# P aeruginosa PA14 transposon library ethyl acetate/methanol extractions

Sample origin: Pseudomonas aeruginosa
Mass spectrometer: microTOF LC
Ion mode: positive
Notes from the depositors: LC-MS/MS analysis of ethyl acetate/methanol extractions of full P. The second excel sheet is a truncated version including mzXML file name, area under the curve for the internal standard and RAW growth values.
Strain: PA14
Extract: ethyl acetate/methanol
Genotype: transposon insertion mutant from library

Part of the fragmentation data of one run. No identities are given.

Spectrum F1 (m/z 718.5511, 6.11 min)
strong (>30%): 577.5161 578.5174
medium (5-30%): 99.1165 107.0851 109.0987 113.0994 136.1266 265.2501 282.2748 309.2966 313.2616 321.2697 339.2838 340.2902 379.2766 409.3039 436.2714 579.5037

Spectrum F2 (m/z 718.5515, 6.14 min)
strong (>30%): 577.5216 578.5224
medium (5-30%): 83.0848 85.1011 121.0989 149.1320 150.1378 163.1535 167.1423 239.2362 265.2515 279.1332 308.3058 313.2658 339.2921 579.5425
weak (<5%): 113.0996 478.3364

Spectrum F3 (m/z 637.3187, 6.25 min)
strong (>30%): 337.0246 393.0874 525.1812 581.2441
medium (5-30%): 147.1205 163.0170 283.1096 469.1186 526.1802 582.2443
weak (<5%): 175.0178 189.1656 260.9942 268.0750 394.0926 413.0622 470.1282 583.2578

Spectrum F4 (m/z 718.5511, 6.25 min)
strong (>30%): 577.5175
medium (5-30%): 222.2393 239.2413 265.2562 266.2519 282.2833 314.2833 339.2881 436.2063 578.5236
weak (<5%): 81.0698 95.0851 191.1871 200.0925 247.2391 248.2423 426.0559 579.5184

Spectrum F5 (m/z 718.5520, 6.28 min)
strong (>30%): 577.5181 578.5228
medium (5-30%): 85.1069 97.0965 135.1099 164.0093 216.0588 239.2396 265.2658 266.2616 282.2880 308.2489 313.2657 342.2449 349.2133 408.2089 505.3456 579.5363

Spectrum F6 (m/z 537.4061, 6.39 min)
strong (>30%): 198.0956 239.2368 247.2385 260.1711 330.1615 339.1744 341.3142 490.4134 496.2927 497.3113 498.2783 533.8628

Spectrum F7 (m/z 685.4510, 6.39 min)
strong (>30%): 685.4421
medium (5-30%): 364.1508 385.1459 457.0960 491.2607 665.4554

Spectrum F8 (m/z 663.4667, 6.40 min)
strong (>30%): 383.1421 439.2051 495.2644 551.3302 607.3903
medium (5-30%): 290.0135 307.0926 327.0766 384.1524 388.3171 408.2347 437.2975 440.2105 495.4085 496.2734 543.4780 552.3331 608.4022

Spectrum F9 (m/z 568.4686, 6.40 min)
strong (>30%): 294.0630 368.3527
medium (5-30%): 124.1193 187.0322 198.0866 207.0760 254.1511 284.1603 286.1838 295.0607 311.3111 312.3083 313.1085 328.3172 365.2098 369.3602 372.2471 523.2248

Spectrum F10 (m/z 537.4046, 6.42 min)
strong (>30%): 152.1518 205.2005 257.2516 496.3009 498.3001
medium (5-30%): 98.1105 213.1182 223.1333 247.2491 265.2572 315.1765 376.2428 442.3645 447.4597 497.2759

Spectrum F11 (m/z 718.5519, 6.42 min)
strong (>30%): 577.5219 578.5251
medium (5-30%): 95.0863 239.2368 247.2406 265.2532 266.2584 282.2801 313.2720 435.9134 579.5238
weak (<5%): 139.1103 177.1599 340.2912 577.3334

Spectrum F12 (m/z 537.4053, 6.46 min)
strong (>30%): 496.2896
medium (5-30%): 109.0964 177.1688 242.9590 247.2397 251.1434 258.2534 275.2293 417.2488 496.4044 533.6296 535.3831

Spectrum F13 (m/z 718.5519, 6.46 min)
strong (>30%): 577.5182 578.5204
medium (5-30%): 109.1030 156.0845 239.2419 265.2533 282.2815 308.2970 313.2754 339.3013 579.5329
weak (<5%): 97.1033 135.1179 137.1331 150.1384 251.1030 257.2506 496.2908

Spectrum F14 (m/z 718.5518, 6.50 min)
strong (>30%): 577.5186
medium (5-30%): 67.0552 239.2404 339.2935 578.5215 579.5221
weak (<5%): 83.0790 93.0698 139.1553 165.1664 198.0600 221.2237 240.2438 241.2228 265.2476 282.2715 313.2717 315.2896

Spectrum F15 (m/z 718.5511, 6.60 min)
strong (>30%): 577.5221 578.5203
medium (5-30%): 239.2443 247.2431 265.2618 313.2703 339.2907 575.4974 579.5178
weak (<5%): 112.1259 122.1042 123.1134 201.1669 283.2807 294.2191 308.3009 407.7852

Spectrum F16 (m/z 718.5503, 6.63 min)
strong (>30%): 577.5195 578.5156
medium (5-30%): 71.0858 97.1032 149.1299 191.0730 239.2406 261.1808 265.2528 266.2524 282.2815 339.2933 385.2602 579.5215
weak (<5%): 125.1302 179.1851 399.3609 606.8616

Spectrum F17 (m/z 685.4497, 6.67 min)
strong (>30%): 73.0278 171.1295 192.0076 196.1184 228.1115 391.1868 401.2728 412.2504 496.3235 671.5045

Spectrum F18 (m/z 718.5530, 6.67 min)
strong (>30%): 577.5189 578.5228
medium (5-30%): 95.0850 97.1093 149.1367 239.2379 260.1922 265.2542 274.1934 308.3007 313.2738 339.3043 576.5220 579.3992 579.5319 655.7751 675.2590
weak (<5%): 340.2912

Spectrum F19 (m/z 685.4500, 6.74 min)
strong (>30%): 113.1330 175.0780 213.0332 260.1598 368.4554 488.1556 553.3199 609.4064 629.5646

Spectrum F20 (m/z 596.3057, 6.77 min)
strong (>30%): 596.2975
medium (5-30%): 123.1129 160.0824 174.9774 235.0554 271.2454 275.1221 287.1872 310.1491 312.1602 385.1206 396.3862 497.2896 498.2881 593.4461

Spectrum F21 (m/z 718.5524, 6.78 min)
strong (>30%): 577.5214 578.5193
medium (5-30%): 81.0722 83.0846 95.0910 240.2333 265.2560 282.2906 313.2723 339.2979 346.3366 403.2147 480.2891 579.5187
weak (<5%): 107.0880 121.1057 123.1271 263.0574

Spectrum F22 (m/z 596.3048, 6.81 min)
strong (>30%): 144.0776 151.1548 155.0982 245.1388 260.1696 275.1122 282.1872 283.1731 311.3070 314.2210 358.1557 472.4999 497.2846 511.4109 516.2944 527.3156 543.4044 589.7733

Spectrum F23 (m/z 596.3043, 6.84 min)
strong (>30%): 177.1086 211.0480 217.0906 280.2203 312.1957 340.1378 364.2239 415.2575 441.2194 497.2738 498.2784 541.9785 546.2751 549.3333

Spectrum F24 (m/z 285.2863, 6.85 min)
strong (>30%): 175.0644 186.0588 200.0706
medium (5-30%): 118.0671 130.0683 146.0656 147.0645 149.0619 158.0649 162.0563 174.0514 176.0669 187.0515 188.0710 189.0863 201.0851 202.0805 243.0771

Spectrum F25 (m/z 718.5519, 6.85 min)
strong (>30%): 577.5169 578.5211
medium (5-30%): 95.0849 121.1129 219.2087 239.2312 245.1485 247.2486 265.2499 275.2599 282.2863 308.3004 313.2842 339.2948 340.2973 421.2928 478.4337 579.5273

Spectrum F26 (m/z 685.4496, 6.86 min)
strong (>30%): 218.1343 227.1303 247.0983 260.1609 308.2442 314.2261 321.1672 439.2056 457.3687 496.2602 497.2688 499.4173 542.4830 565.4489 610.1136

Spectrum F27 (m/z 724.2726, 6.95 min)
strong (>30%): 683.2322 685.2376
medium (5-30%): 279.1080 333.0351 359.0468 381.0675 399.0786 415.1100 667.2001 668.2163 669.1964 684.2378 685.4403 686.2470
weak (<5%): 315.0200 417.1129 433.1198 627.1697

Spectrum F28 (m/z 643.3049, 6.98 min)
strong (>30%): 219.1806 225.0604 229.2004 248.0513 248.1617 251.1830 253.0552 261.1696 286.1775 314.2151 338.1310 375.1800 376.1868 413.2731 464.1962 510.1720 522.3365 567.2581

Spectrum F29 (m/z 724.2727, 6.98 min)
strong (>30%): 683.2327 685.2373
medium (5-30%): 333.0323 349.0557 359.0354 385.0927 415.1122 433.1265 493.1451 627.1672 667.2077 668.2000 684.2334 685.4561 686.2425
weak (<5%): 343.0123 687.2321 722.3710

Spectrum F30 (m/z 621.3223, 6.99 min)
strong (>30%): 215.1423 223.0533 241.0578 279.1166 453.1209 509.1855 510.1943
medium (5-30%): 127.1196 271.2133 286.1812 297.1158 321.0272 335.1853 336.1765 454.1223 565.2482 566.2458 573.3732

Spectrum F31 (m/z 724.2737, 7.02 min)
strong (>30%): 683.2358 684.2316 685.2327
medium (5-30%): 359.0428 399.0799 415.1100 416.1125 628.1928 667.2008 668.2010 669.1912 686.2343
weak (<5%): 383.0724 417.0988 433.1180 613.1236 627.1667 685.4379

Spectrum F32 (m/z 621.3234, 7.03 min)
strong (>30%): 286.1802
medium (5-30%): 122.1109 150.9197 223.0472 260.1609 271.2037 280.1243 284.1871 287.1775 288.1991 297.1226 335.1486 466.3955 469.4562 509.1723 537.4031 618.9141 619.3518

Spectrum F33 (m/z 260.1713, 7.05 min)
strong (>30%): 146.0588 175.0661
medium (5-30%): 105.0337 119.0803 147.0693 159.0761 161.0517 172.0058 174.0682 176.0669 182.0968 186.0921 188.0850 201.0851 258.1499

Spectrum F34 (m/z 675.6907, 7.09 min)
strong (>30%): 321.3193 338.3429
medium (5-30%): 79.0565 123.1170 135.1172 149.1275 153.1278 184.1754 197.2441 212.2068 240.2453 260.1694 263.2746 303.3032 304.3033 319.1370 339.3486 387.1371

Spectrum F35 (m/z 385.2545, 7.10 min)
strong (>30%): 160.9973 273.1212
medium (5-30%): 102.0132 118.9759 274.1226 275.1174
weak (<5%): 161.9962

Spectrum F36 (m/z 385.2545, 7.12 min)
strong (>30%): 160.9965 273.1203
medium (5-30%): 102.0124 118.9741 274.1208 275.1163
weak (<5%): 162.9905

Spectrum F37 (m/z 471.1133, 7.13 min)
strong (>30%): 469.3831
medium (5-30%): 116.0531 145.1039 159.0756 163.1366 172.1173 174.1097 210.0761 254.0284 260.1703 365.0868 385.2323 397.2971
weak (<5%): 368.3518

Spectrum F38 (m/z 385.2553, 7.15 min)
strong (>30%): 160.9956 273.1207
medium (5-30%): 102.0118 118.9738 162.9914 274.1216 275.1136
weak (<5%): 161.9964 231.0937

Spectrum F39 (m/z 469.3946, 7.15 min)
strong (>30%): 172.1136
medium (5-30%): 97.1021 270.2450 271.1911 286.0415 296.2761 300.2266 309.3282 412.0265 427.3024 429.3269 466.4015 467.3883 467.5626

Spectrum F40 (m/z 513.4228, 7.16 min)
strong (>30%): 122.0959 158.0636 206.1309 258.1433 260.1589 284.1259 469.3284 478.5276 511.3920
medium (5-30%): 172.1173 232.1703 276.1573 387.3602 427.8032 493.4491 494.4690

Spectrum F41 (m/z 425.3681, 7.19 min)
strong (>30%): 102.0950 239.1270 250.9591 289.1442 391.2595 423.2025 423.3313
medium (5-30%): 176.0236 197.1895 311.3049

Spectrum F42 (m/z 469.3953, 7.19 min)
strong (>30%): 116.0511 172.1135 270.2356 286.0313
medium (5-30%): 162.0553 197.1179 242.1426 253.0738 289.1984 302.2848 368.3390 399.0768 429.3083 451.2885 467.3860

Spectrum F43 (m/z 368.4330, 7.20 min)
strong (>30%): 131.0799 198.0676 203.0499 225.0685 268.2654 270.1955 284.2985 285.3042 311.2824

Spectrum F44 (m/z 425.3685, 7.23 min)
strong (>30%): 423.3242
medium (5-30%): 292.2102 365.2464 407.2959 408.2735 422.3138 423.1874
weak (<5%): 255.0665 260.1609 349.2528 385.1710 393.2562

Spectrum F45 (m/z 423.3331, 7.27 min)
strong (>30%): 121.0989 161.1407 195.1019 202.1349 317.1592 365.1125 407.2921 408.2913

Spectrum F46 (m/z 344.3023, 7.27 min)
strong (>30%): 328.2628 329.2707
medium (5-30%): 170.0886 174.0952 177.1002 214.0121 216.1432 217.1940 240.2309 241.2324 244.1815 245.1750 272.2124 314.2484 329.1825 330.2628 330.7410 342.2513

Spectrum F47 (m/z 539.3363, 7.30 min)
strong (>30%): 497.2781
medium (5-30%): 258.1507 260.1654 263.2653 285.1829 286.0985 288.1938 302.1767 313.2111 385.1597 396.3728 441.2113 498.2881 499.2835 501.3721 515.2820 525.3718 537.3698

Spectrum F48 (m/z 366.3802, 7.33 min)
strong (>30%): 284.2961
medium (5-30%): 95.0854 102.0897 219.2098 285.3011 286.3099 363.2654 366.3774

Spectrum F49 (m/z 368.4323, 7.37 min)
strong (>30%): 284.2955 368.4277
medium (5-30%): 83.0850 98.9901 201.1308 285.2930 362.2086 366.3741

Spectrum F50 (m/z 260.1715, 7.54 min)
strong (>30%): 147.0658 175.0620
medium (5-30%): 120.0827 130.0558 133.0569 145.0875 146.0601 162.0546 170.0619 172.0752 176.0778 186.0749 188.0719 189.0668 190.0760 200.1131 214.1217 258.1521

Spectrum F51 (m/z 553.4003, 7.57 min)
strong (>30%): 313.1793
medium (5-30%): 263.2025 288.2020 314.1823 315.1737 550.6298 551.6249
weak (<5%): 297.3501 298.3489 550.4780 551.3544

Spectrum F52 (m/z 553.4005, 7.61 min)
strong (>30%): 313.1798
medium (5-30%): 263.1960 264.2033 314.1830 315.1850 550.6207 551.6359
weak (<5%): 144.9798 174.0493 312.1695 550.3430

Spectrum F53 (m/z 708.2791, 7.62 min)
strong (>30%): 667.2311 668.2334 669.2253
medium (5-30%): 299.0198 315.0512 317.0435 333.0504 383.0749 415.1014 433.1098 461.0592 651.1931 652.2031 653.1937 670.2376
weak (<5%): 595.1430 667.7250 671.2012

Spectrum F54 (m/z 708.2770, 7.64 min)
strong (>30%): 667.2318 669.2269
medium (5-30%): 299.0201 317.0362 333.0531 383.0819 433.1048 435.1105 611.1864 651.1995 652.1962 653.2018 668.2392 670.2272 671.2109 685.2270
weak (<5%): 271.0763 401.1138

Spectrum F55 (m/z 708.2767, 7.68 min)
strong (>30%): 667.2274
medium (5-30%): 209.1422 260.1576 279.1133 286.2137 292.9806 343.0194 361.0515 399.1122 417.0334 477.1598 651.1946 652.2254 653.1843 668.2330 669.2357 670.2443 706.4230

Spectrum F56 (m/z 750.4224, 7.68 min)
strong (>30%): 709.3725 710.3781
medium (5-30%): 693.3463 711.3714
weak (<5%): 251.0785 312.1129 387.1894 667.2404 695.3608 709.9339 712.3826

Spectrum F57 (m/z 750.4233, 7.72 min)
strong (>30%): 709.3701 710.3724 711.3702
medium (5-30%): 387.2061 581.2064 655.3093 693.3387 694.3542 695.3160 712.3644
weak (<5%): 420.2027 441.3000 549.3865 615.4866 617.5092 711.6338 736.3452

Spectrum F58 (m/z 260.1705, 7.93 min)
strong (>30%): 147.0662 175.0632 188.0669
medium (5-30%): 146.0416 148.0588 163.0629 176.0650 186.0664 189.0675

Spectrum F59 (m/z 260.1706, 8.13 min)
strong (>30%): 147.0676 175.0635
medium (5-30%): 146.0424 148.0674 176.0691 179.1159 186.0612 188.0708 190.0777 258.1678

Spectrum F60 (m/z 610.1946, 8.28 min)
strong (>30%): 239.0934 285.0126 299.0642 355.0686
medium (5-30%): 73.0463 149.0474 221.0863 240.0999 241.0944 266.9965 281.0493 286.9723 326.0409 344.9825 356.0713 357.0658 400.9799 415.0386

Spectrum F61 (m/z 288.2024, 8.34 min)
strong (>30%): 186.0573 286.1788 288.1985
medium (5-30%): 130.0689 163.0728 175.0670 184.0763 188.0775 190.0788 202.0904 228.1121
weak (<5%): 147.0694 162.0083 187.0468 201.0817

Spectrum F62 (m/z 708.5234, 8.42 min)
strong (>30%): 439.2093 495.2700 551.3301 607.4000 663.4506 664.4578
medium (5-30%): 327.0672 363.1808 383.1414 385.1484 440.2061 496.2729 537.3975 553.3325 608.4084 610.4009 665.4618 705.4373

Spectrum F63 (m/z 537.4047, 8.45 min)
strong (>30%): 145.0127 283.1736 333.7509 369.2113 385.3473 498.3795 524.6270

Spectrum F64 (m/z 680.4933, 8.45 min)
strong (>30%): 439.2059 495.2672 551.3273 607.3964
medium (5-30%): 307.1093 327.0756 383.1416 440.2075 496.2705 497.2765 552.3236 608.3951 663.4597 664.4581 665.4851
weak (<5%): 363.1696 364.1763 553.3414

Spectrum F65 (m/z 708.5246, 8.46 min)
strong (>30%): 439.2053 495.2666 496.2659 551.3344 607.3912 663.4513
medium (5-30%): 286.8428 307.0936 383.1431 441.2083 552.3265 608.3933 631.0734 664.4612
weak (<5%): 219.9082 327.0430 521.3037 554.3356

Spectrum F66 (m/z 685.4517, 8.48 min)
strong (>30%): 439.1997 441.2202 496.2689 497.2668 552.3271 553.3318 608.3939 609.3970
medium (5-30%): 383.1342 384.1410 384.9839 440.2041 445.0897 495.2665 581.6137 607.4023 665.4556 666.4597

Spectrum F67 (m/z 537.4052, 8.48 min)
strong (>30%): 89.0078 218.1157 369.2000 495.3526
medium (5-30%): 248.0915

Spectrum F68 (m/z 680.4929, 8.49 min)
strong (>30%): 439.2029 495.2657 551.3275 552.3345 607.3902 663.4543
medium (5-30%): 383.1371 440.2037 496.2698 553.3340 608.3969 609.4032 664.4565
weak (<5%): 147.1153 307.1047 327.0808 384.1490 665.4533

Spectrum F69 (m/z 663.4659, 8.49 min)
strong (>30%): 383.1429 439.2050 495.2643 496.2704 551.3287
medium (5-30%): 251.0394 327.0738 328.0807 384.1532 440.2122 497.2658 552.3382 583.4166 607.3916 608.3932 663.4580
weak (<5%): 245.9478 307.1092

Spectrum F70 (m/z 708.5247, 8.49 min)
strong (>30%): 439.2026 495.2616 551.3325 552.3380 607.3890 608.3907 663.4586
medium (5-30%): 174.9441 327.0734 383.1404 440.2004 441.2121 496.2639 554.3348 609.4005 664.4575 686.4678 687.5615

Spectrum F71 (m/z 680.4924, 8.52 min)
strong (>30%): 383.1353 439.2014 495.2637 496.2646 551.3262 552.3260 607.3914
medium (5-30%): 384.1378 440.2062 497.2742 553.3217 608.3962 609.4043 663.4529 664.4543
weak (<5%): 327.0830 504.7008 665.4636

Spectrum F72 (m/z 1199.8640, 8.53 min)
strong (>30%): 537.3935
medium (5-30%): 538.3950 539.3935 685.4339 686.4342

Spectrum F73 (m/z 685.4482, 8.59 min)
strong (>30%): 271.1414 297.2881 303.1744 364.2126 439.1932 440.2075 441.4669 496.2716 552.3356 608.4061

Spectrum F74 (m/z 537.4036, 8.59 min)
strong (>30%): 191.1783 368.2988 370.2094 384.9718

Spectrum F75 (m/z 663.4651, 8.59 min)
strong (>30%): 439.2083 495.2657 551.3276
medium (5-30%): 307.1091 327.0781 383.1376 440.2009 496.2693 552.3282 607.3898 608.3945
weak (<5%): 251.0520 384.1534 497.2784 553.3303

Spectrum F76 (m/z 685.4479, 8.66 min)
strong (>30%): 685.4392
medium (5-30%): 497.2543 551.3215
weak (<5%): 496.2457

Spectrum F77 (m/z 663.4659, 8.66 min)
strong (>30%): 439.2034 495.2663 551.3279 607.3904
medium (5-30%): 251.0513 327.0850 363.1662 364.1872 383.1319 384.1466 440.2042 496.2683 506.5642 552.3328 553.3380 608.3815
weak (<5%): 290.0134 441.1979
